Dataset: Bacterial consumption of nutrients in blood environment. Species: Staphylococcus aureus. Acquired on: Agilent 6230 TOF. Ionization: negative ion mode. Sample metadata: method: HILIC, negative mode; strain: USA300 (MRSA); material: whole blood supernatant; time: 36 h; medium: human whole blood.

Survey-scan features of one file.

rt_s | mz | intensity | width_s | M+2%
105 | 181.047 | 3.5e4 | 23 | -
105 | 467.158 | 2.9e4 | 9 | -
105 | 129.018 | 2.4e4 | 15 | -
105 | 521.212 | 2.3e4 | 14 | -
105 | 521.135 | 2.3e4 | 11 | -
105 | 451.187 | 1.8e4 | 15 | -
105 | 407.136 | 1.8e4 | 10 | -
105 | 312.948 | 1.6e4 | 11 | -
105 | 414.088 | 1.6e4 | 11 | -
105 | 421.133 | 1.6e4 | 13 | -
105 | 332.954 | 1.5e4 | 8 | -
105 | 729.872 | 1.4e4 | 17 | -
105 | 265.144 | 1.3e4 | 16 | -
105 | 479.181 | 1.2e4 | 20 | -
105 | 223.039 | 9.9e3 | 8 | -
105 | 472.176 | 9.6e3 | 5 | -
105 | 482.059 | 9.5e3 | 10 | -
105 | 827.851 | 9.1e3 | 14 | -
105 | 309.163 | 8.7e3 | 12 | -
105 | 529.249 | 8.6e3 | 8 | -
105 | 509.201 | 8.2e3 | 11 | -
105 | 482.170 | 8.2e3 | 7 | -
105 | 539.204 | 7.1e3 | 7 | -
105 | 366.038 | 6.8e3 | 6 | -
106 | 207.014 | 3.9e4 | 15 | -
106 | 461.194 | 3.0e4 | 7 | -
106 | 721.321 | 2.8e4 | 16 | -
106 | 105.018 | 2.7e4 | 15 | -
106 | 316.071 | 2.5e4 | 4 | -
106 | 150.022 | 2.4e4 | 33 | -
106 | 535.224 | 1.8e4 | 12 | -
106 | 202.998 | 1.4e4 | 13 | -
106 | 565.141 | 1.2e4 | 10 | -
106 | 763.365 | 1.0e4 | 16 | -
106 | 440.166 | 7.7e3 | 18 | -
107 | 304.991 | 4.0e4 | 17 | -
107 | 735.335 | 3.3e4 | 13 | -
107 | 749.351 | 2.3e4 | 16 | -
107 | 487.129 | 2.2e4 | 13 | -
107 | 363.121 | 2.2e4 | 16 | -
107 | 523.189 | 2.1e4 | 8 | -
107 | 217.013 | 2.0e4 | 7 | -
107 | 361.018 | 1.8e4 | 15 | -
107 | 268.990 | 1.8e4 | 12 | -
107 | 501.225 | 1.7e4 | 9 | -
107 | 531.234 | 1.7e4 | 7 | -
107 | 707.306 | 1.5e4 | 10 | -
107 | 381.106 | 1.4e4 | 6 | -
107 | 516.242 | 1.2e4 | 6 | -
107 | 463.222 | 1.2e4 | 11 | -
107 | 140.989 | 1.1e4 | 18 | -
107 | 248.020 | 1.1e4 | 13 | -
107 | 475.107 | 1.1e4 | 13 | -
107 | 632.800 | 1.0e4 | 13 | -
107 | 350.972 | 1.0e4 | 15 | -
107 | 621.161 | 1.0e4 | 7 | -
107 | 502.198 | 8.0e3 | 8 | -
107 | 233.952 | 6.5e3 | 8 | -
108 | 275.017 | 3.6e4 | 10 | -
108 | 517.215 | 3.0e4 | 13 | -
108 | 475.206 | 3.0e4 | 7 | -
108 | 122.974 | 2.9e4 | 16 | -
108 | 495.185 | 2.2e4 | 14 | -
108 | 530.271 | 2.0e4 | 10 | -
108 | 296.987 | 2.0e4 | 8 | -
108 | 326.030 | 1.6e4 | 15 | -
108 | 447.189 | 1.5e4 | 10 | -
108 | 255.990 | 1.1e4 | 8 | -
108 | 476.196 | 1.0e4 | 8 | -
108 | 379.050 | 9.8e3 | 9 | -
108 | 252.022 | 9.0e3 | 6 | -
109 | 503.199 | 3.4e4 | 15 | -
109 | 489.192 | 3.0e4 | 13 | -
109 | 592.236 | 2.7e4 | 9 | -
109 | 481.171 | 2.2e4 | 13 | -
109 | 322.003 | 1.9e4 | 9 | -
109 | 501.144 | 1.6e4 | 11 | -
109 | 668.814 | 1.5e4 | 15 | -
109 | 317.022 | 1.4e4 | 6 | -
109 | 771.501 | 1.4e4 | 10 | -
109 | 690.216 | 1.0e4 | 6 | -
109 | 176.841 | 9.8e3 | 16 | -
109 | 509.192 | 9.3e3 | 10 | -
109 | 581.104 | 7.3e3 | 7 | -
110 | 192.955 | 2.2e4 | 13 | -
110 | 1056.975 | 1.7e4 | 21 | -
110 | 252.907 | 1.4e4 | 14 | -
110 | 468.144 | 1.4e4 | 5 | -
110 | 351.064 | 1.3e4 | 12 | -
110 | 160.960 | 1.1e4 | 12 | -
110 | 238.978 | 1.1e4 | 5 | -
110 | 785.516 | 1.0e4 | 8 | -
110 | 549.235 | 8.2e3 | 6 | -
110 | 1023.054 | 7.0e3 | 19 | -
111 | 447.200 | 2.4e4 | 6 | -
111 | 591.149 | 2.3e4 | 10 | -
111 | 94.980 | 1.8e4 | 21 | -
111 | 183.919 | 1.6e4 | 125 | -
111 | 809.081 | 1.4e4 | 8 | -
111 | 1027.009 | 9.8e3 | 7 | -
111 | 494.250 | 8.4e3 | 8 | -
111 | 337.042 | 8.2e3 | 9 | -
111 | 446.097 | 8.2e3 | 9 | -
111 | 472.132 | 7.9e3 | 6 | -
111 | 116.962 | 7.7e3 | 6 | -
111 | 701.046 | 7.6e3 | 8 | -
112 | 255.070 | 3.6e4 | 13 | -
112 | 154.964 | 2.1e4 | 140 | -
112 | 224.023 | 1.7e4 | 12 | -
112 | 317.018 | 1.4e4 | 10 | -
112 | 1055.887 | 1.2e4 | 127 | -
112 | 711.104 | 1.2e4 | 8 | -
112 | 248.026 | 1.1e4 | 11 | -
112 | 433.178 | 1.0e4 | 9 | -
112 | 372.064 | 9.9e3 | 8 | -
112 | 788.774 | 6.8e3 | 7 | -
113 | 200.096 | 2.2e4 | 16 | -
113 | 157.009 | 1.8e4 | 14 | -
113 | 92.927 | 1.7e4 | 13 | -
113 | 199.975 | 6.9e3 | 9 | -
114 | 483.116 | 3.7e4 | 13 | -
114 | 848.751 | 2.3e4 | 13 | -
114 | 202.090 | 1.6e4 | 7 | -
114 | 946.729 | 1.2e4 | 11 | -
115 | 750.775 | 3.2e4 | 12 | -
115 | 154.926 | 2.8e4 | 13 | -
115 | 147.020 | 2.2e4 | 5 | -
115 | 182.032 | 1.7e4 | 20 | -
115 | 144.033 | 1.7e4 | 10 | -
115 | 282.974 | 1.3e4 | 5 | -
115 | 679.807 | 1.3e4 | 11 | -
115 | 826.770 | 1.3e4 | 14 | -
115 | 146.035 | 1.3e4 | 11 | -
115 | 174.019 | 1.1e4 | 7 | -
115 | 195.937 | 1.0e4 | 9 | -
115 | 777.782 | 9.1e3 | 10 | -
115 | 210.037 | 8.4e3 | 8 | -
115 | 72.943 | 8.4e3 | 5 | -
115 | 130.993 | 8.0e3 | 49 | -
115 | 72.992 | 7.9e3 | 14 | -
115 | 717.804 | 7.8e3 | 12 | -
115 | 739.786 | 7.7e3 | 6 | -
115 | 674.781 | 6.7e3 | 5 | -
115 | 130.046 | 6.5e3 | 5 | -
116 | 256.067 | 2.8e4 | 15 | -
116 | 216.928 | 2.6e4 | 12 | -
116 | 652.798 | 2.5e4 | 11 | -
116 | 160.057 | 1.6e4 | 6 | -
116 | 468.138 | 1.6e4 | 9 | -
116 | 163.036 | 1.4e4 | 9 | -
116 | 214.922 | 1.3e4 | 11 | -
116 | 385.130 | 1.2e4 | 9 | -
116 | 619.827 | 1.1e4 | 13 | -
116 | 376.160 | 1.0e4 | 5 | -
116 | 70.946 | 9.5e3 | 13 | -
116 | 649.260 | 8.2e3 | 4 | -
116 | 570.838 | 8.0e3 | 6 | -
116 | 455.120 | 7.9e3 | 10 | -
116 | 162.837 | 6.8e3 | 6 | -
116 | 772.758 | 6.6e3 | 5 | -
117 | 434.863 | 3.5e4 | 8 | -
117 | 352.967 | 2.9e4 | 6 | -
117 | 212.925 | 2.6e4 | 18 | -
117 | 336.886 | 2.4e4 | 6 | -
117 | 136.028 | 2.3e4 | 8 | -
117 | 198.025 | 2.2e4 | 8 | -
117 | 454.124 | 2.0e4 | 16 | -
117 | 219.043 | 1.9e4 | 6 | -
117 | 554.821 | 1.8e4 | 7 | -
117 | 667.235 | 1.5e4 | 10 | -
117 | 484.115 | 1.3e4 | 12 | -
117 | 456.845 | 1.2e4 | 5 | -
117 | 94.924 | 1.2e4 | 14 | -
117 | 370.159 | 1.1e4 | 5 | -
117 | 274.900 | 1.1e4 | 4 | -
117 | 156.926 | 1.0e4 | 12 | -
117 | 284.972 | 9.0e3 | 7 | -
117 | 160.840 | 8.9e3 | 7 | -
117 | 504.152 | 8.6e3 | 8 | -
117 | 1038.011 | 7.8e3 | 16 | -
117 | 272.922 | 6.7e3 | 8 | -
118 | 257.075 | 3.9e4 | 15 | -
118 | 509.285 | 3.9e4 | 5 | -
118 | 607.263 | 3.9e4 | 5 | -
118 | 212.021 | 3.1e4 | 76 | -
118 | 348.100 | 2.7e4 | 5 | -
118 | 346.078 | 2.6e4 | 6 | -
118 | 1087.020 | 2.4e4 | 7 | -
118 | 190.024 | 2.4e4 | 13 | -
118 | 344.063 | 2.2e4 | 9 | -
118 | 609.279 | 2.2e4 | 5 | -
118 | 185.022 | 2.1e4 | 7 | -
118 | 387.104 | 2.0e4 | 4 | -
118 | 511.301 | 1.7e4 | 5 | -
118 | 693.254 | 1.7e4 | 8 | -
118 | 376.056 | 1.6e4 | 8 | -
118 | 316.057 | 1.6e4 | 10 | -
118 | 380.085 | 1.6e4 | 6 | -
118 | 667.240 | 1.6e4 | 8 | -
118 | 152.006 | 1.5e4 | 10 | -
